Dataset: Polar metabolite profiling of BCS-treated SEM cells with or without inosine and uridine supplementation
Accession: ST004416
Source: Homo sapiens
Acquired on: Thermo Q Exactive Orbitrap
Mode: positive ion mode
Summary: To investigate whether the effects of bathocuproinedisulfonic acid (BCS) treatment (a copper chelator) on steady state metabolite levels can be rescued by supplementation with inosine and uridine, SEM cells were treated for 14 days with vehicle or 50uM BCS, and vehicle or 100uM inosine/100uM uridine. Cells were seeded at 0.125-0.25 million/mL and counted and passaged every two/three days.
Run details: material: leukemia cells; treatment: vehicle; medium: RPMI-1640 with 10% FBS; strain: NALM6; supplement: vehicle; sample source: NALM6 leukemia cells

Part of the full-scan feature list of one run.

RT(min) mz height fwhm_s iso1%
4.83 130.159 9.5e6 32 -
4.89 263.076 3.5e6 26 11
4.89 245.065 1.7e6 26 12
4.93 127.061 2.6e6 9 -
4.97 156.072 2.5e7 7 -
4.99 127.061 2.3e6 9 5
5.03 124.087 5.4e6 5 6
5.05 150.058 1.2e7 14 6
5.05 109.063 1.8e6 10 -
5.06 156.072 3.0e7 8 -
5.06 138.049 1.1e7 23 -
5.06 155.069 1.3e6 21 -
5.08 133.032 5.2e6 22 6
5.10 205.097 3.4e6 23 12
5.10 158.068 1.4e6 22 -
5.10 216.134 1.2e6 23 -
5.12 188.071 4.3e6 23 11
5.12 199.108 1.3e6 21 -
5.16 156.072 2.6e7 8 -
5.16 150.058 1.0e7 10 -
5.18 203.103 1.3e6 22 10
5.24 120.065 9.4e6 13 -
5.26 129.105 1.4e6 33 -
5.35 185.092 1.1e6 44 -
5.37 130.159 1.3e7 45 9
5.43 124.087 4.0e6 5 6
5.47 102.055 1.6e7 14 -
5.47 160.133 2.5e6 7 -
5.56 102.055 1.7e7 17 4
5.58 120.066 1.3e7 31 -
5.68 192.050 8.2e6 19 6
5.68 160.133 5.4e6 17 -
5.68 174.040 1.3e6 20 7
5.76 222.097 6.0e6 23 9
5.76 72.081 1.0e6 18 7
5.80 124.100 6.8e6 13 -
5.80 178.123 2.7e6 39 13
5.80 77.091 2.3e6 20 -
5.82 122.084 8.0e6 6 -
5.91 116.074 1.5e6 23 7
5.95 102.128 1.8e6 14 5
5.97 116.071 2.4e8 23 6
5.97 70.065 6.8e6 12 7
5.99 122.084 1.7e7 18 -
6.01 116.104 1.2e6 15 6
6.03 158.154 2.3e6 14 13
6.03 116.067 2.0e6 17 -
6.03 116.076 1.1e6 16 -
6.07 116.067 1.4e6 8 -
6.07 146.117 1.0e6 39 -
6.10 117.074 1.0e7 6 -
6.10 88.112 1.3e6 6 -
6.14 418.961 1.1e7 53 14
6.14 165.051 1.3e6 22 -
6.16 814.932 6.1e6 47 36
6.16 130.123 4.3e6 10 7
6.16 434.935 1.9e6 44 15
6.24 120.065 5.3e6 22 -
6.24 118.086 4.8e6 6 -
6.24 130.050 1.4e6 16 -
6.24 176.128 1.3e6 14 13
6.24 461.358 1.2e6 105 29
6.28 282.083 1.1e6 14 14
6.32 128.071 1.6e6 10 -
6.33 74.096 2.5e6 9 4
6.33 139.050 2.5e6 14 7
6.33 322.076 1.2e6 18 -
6.35 378.139 1.3e7 17 16
6.35 321.129 1.2e6 17 15
6.35 217.082 1.2e6 18 10
6.37 285.058 5.3e6 23 10
6.37 130.068 1.9e6 15 -
6.37 442.099 1.4e6 17 18
6.39 145.100 4.7e6 10 -
6.39 454.177 3.4e6 13 13
6.39 444.149 2.8e6 13 20
6.39 261.060 2.4e6 21 12
6.39 382.134 1.8e6 18 15
6.39 188.101 1.5e6 16 -
6.39 170.092 1.2e6 15 -
6.39 127.076 1.0e6 15 -
6.41 263.076 1.0e8 16 12
6.41 245.065 3.3e7 16 10
6.41 192.108 2.2e7 16 -
6.41 182.081 1.7e7 16 10
6.41 115.039 5.1e6 16 5
6.41 174.085 5.0e6 16 -
6.41 165.055 4.2e6 16 9
6.41 191.105 1.6e6 15 -
6.41 197.044 1.5e6 17 10
6.43 162.112 7.1e6 23 7
6.43 225.072 6.7e6 20 7
6.43 190.035 6.6e6 21 -
6.43 208.045 4.9e6 20 -
6.43 136.076 4.3e6 14 9
6.43 128.071 2.0e6 13 7
6.43 144.029 1.9e6 18 -
6.43 227.055 1.6e6 18 10
6.43 279.071 1.6e6 20 -
6.43 123.044 1.3e6 17 12
6.47 247.092 1.3e6 5 -
6.53 230.027 5.3e6 25 6
6.53 289.055 1.2e6 24 15
6.55 307.065 3.8e6 19 14
6.57 173.092 1.3e6 16 -
6.64 175.108 2.6e6 17 7
6.64 74.096 1.7e6 35 -
6.72 166.053 2.9e6 10 5
6.80 172.067 1.6e6 19 -
6.87 269.039 1.9e6 13 7
6.87 252.107 1.6e6 46 11
6.89 247.057 6.8e6 14 7
6.89 203.066 2.8e6 21 9
6.91 232.081 1.1e6 47 12
6.93 171.113 1.2e6 76 10
6.95 323.012 8.3e6 13 7
6.95 104.071 2.1e6 29 5
6.95 319.005 1.8e6 12 11
6.97 122.081 6.7e6 19 4
6.97 102.055 3.3e6 90 4
6.97 236.076 1.0e6 15 -
6.99 250.092 2.3e6 31 12
7.01 192.050 2.9e7 22 7
7.11 247.140 1.6e6 22 9
7.14 205.068 1.5e6 21 8
7.18 104.107 9.5e6 38 -
7.18 202.035 1.1e6 15 -
7.22 165.087 1.7e6 5 -
7.22 247.093 1.4e6 5 -
7.22 185.092 1.3e6 5 -
7.22 354.083 1.1e6 5 -
7.22 249.108 1.1e6 5 -
7.26 232.043 2.5e6 28 9
7.26 214.032 1.4e6 29 8
7.30 130.159 2.7e6 41 -
7.30 144.982 1.1e6 22 -
7.34 219.097 1.2e6 22 -
7.41 120.065 6.7e6 61 -
7.41 130.159 3.1e6 7 -
7.43 118.086 8.1e6 79 -
7.43 133.074 2.3e6 6 -
7.45 86.060 3.4e6 7 -
7.45 132.071 1.2e6 8 -
7.47 441.162 2.0e7 14 21
7.47 133.080 1.2e7 5 -
7.47 258.224 1.0e6 14 -
7.49 120.065 1.1e7 5 -
7.51 258.220 1.8e6 13 -
7.53 90.055 6.8e6 6 -
7.53 280.092 3.1e6 17 -
7.53 411.120 2.0e6 9 -
7.53 284.106 1.7e6 22 -
7.55 412.117 8.7e6 11 13
7.55 258.098 4.5e6 23 -
7.55 132.072 3.8e6 8 -
7.55 132.062 1.6e6 6 -
7.55 258.087 1.3e6 10 -
7.57 86.060 7.0e6 8 5
7.57 129.066 2.7e6 6 -
7.57 184.073 2.6e6 24 9
7.57 259.107 2.2e6 23 -
7.57 86.096 1.0e6 21 -
7.59 258.110 6.2e8 23 9
7.59 132.081 3.7e6 20 -
7.59 125.000 3.3e6 23 -
7.61 442.128 1.4e6 17 -
7.61 133.062 1.0e6 16 -
7.62 132.076 5.1e8 20 5
7.62 132.066 2.5e8 21 5
7.62 133.074 5.6e6 16 -
7.62 362.083 3.0e6 21 -
7.64 133.069 1.5e7 7 12
7.64 116.071 1.2e7 7 -
7.64 258.095 4.4e6 21 -
7.64 258.121 2.5e6 19 -
7.64 258.128 1.7e6 18 -
7.64 666.131 1.5e6 17 -
7.64 114.066 1.5e6 18 -
7.66 86.060 6.7e6 10 -
7.66 129.066 4.9e6 6 -
7.66 102.055 4.7e6 17 5
7.66 132.071 4.1e6 6 -
7.66 132.086 3.1e6 15 -
7.66 114.055 2.0e6 19 -
7.66 122.096 1.8e6 90 15
7.66 132.061 1.8e6 14 -
7.66 177.043 1.4e6 14 -
7.66 393.049 1.2e6 14 -
7.68 717.060 3.4e6 17 -
7.68 233.077 2.8e6 14 -
7.68 132.062 1.4e6 13 -
7.68 285.046 1.4e6 15 -
7.68 432.143 1.3e6 11 -
7.68 107.065 1.3e6 18 -
7.68 442.059 1.1e6 16 -
7.70 90.055 4.6e7 5 -
7.70 133.069 1.2e7 9 -
7.70 713.065 8.5e6 16 8
7.70 711.068 7.2e6 15 -
7.70 338.049 4.3e6 15 -
